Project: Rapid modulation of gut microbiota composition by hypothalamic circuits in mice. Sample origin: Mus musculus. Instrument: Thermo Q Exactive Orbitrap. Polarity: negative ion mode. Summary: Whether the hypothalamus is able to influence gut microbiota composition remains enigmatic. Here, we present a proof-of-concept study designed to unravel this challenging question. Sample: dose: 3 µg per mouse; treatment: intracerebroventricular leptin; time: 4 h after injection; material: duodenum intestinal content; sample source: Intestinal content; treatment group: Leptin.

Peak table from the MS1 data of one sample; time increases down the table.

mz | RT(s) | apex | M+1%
187.8616 | 71 | 9.6e4 | -
109.0419 | 71 | 8.8e4 | -
156.0062 | 71 | 8.0e4 | -
153.0316 | 71 | 7.3e4 | -
129.0319 | 71 | 7.2e4 | -
136.0528 | 71 | 6.9e4 | -
69.0094 | 71 | 5.5e4 | -
137.0368 | 71 | 4.5e4 | -
164.0476 | 71 | 3.7e4 | -
267.1599 | 74 | 3.8e5 | -
148.0449 | 74 | 3.7e5 | -
281.0988 | 74 | 3.4e5 | -
222.0119 | 74 | 3.2e5 | -
355.3218 | 74 | 2.3e5 | -
223.1708 | 74 | 2.2e5 | -
229.1447 | 74 | 2.0e5 | -
140.9873 | 74 | 2.0e5 | -
329.2333 | 74 | 1.6e5 | -
118.0172 | 74 | 1.4e5 | -
148.9915 | 74 | 8.0e4 | -
63.9925 | 74 | 7.7e4 | -
107.9951 | 74 | 5.5e4 | -
388.9695 | 74 | 4.7e4 | -
134.0008 | 77 | 4.2e5 | -
227.1293 | 77 | 4.2e5 | -
271.2275 | 77 | 3.9e5 | -
218.9654 | 77 | 3.3e5 | -
383.3531 | 77 | 2.4e5 | -
381.3372 | 77 | 2.2e5 | -
449.2540 | 77 | 2.1e5 | -
436.2552 | 77 | 1.6e5 | -
191.0104 | 77 | 1.5e5 | -
306.1192 | 77 | 1.4e5 | -
225.1135 | 77 | 1.2e5 | -
126.9062 | 77 | 8.4e4 | -
253.1444 | 77 | 7.4e4 | -
146.0371 | 77 | 3.8e4 | -
96.9610 | 81 | 6.8e5 | -
159.0674 | 81 | 4.2e5 | -
115.0413 | 81 | 3.5e5 | -
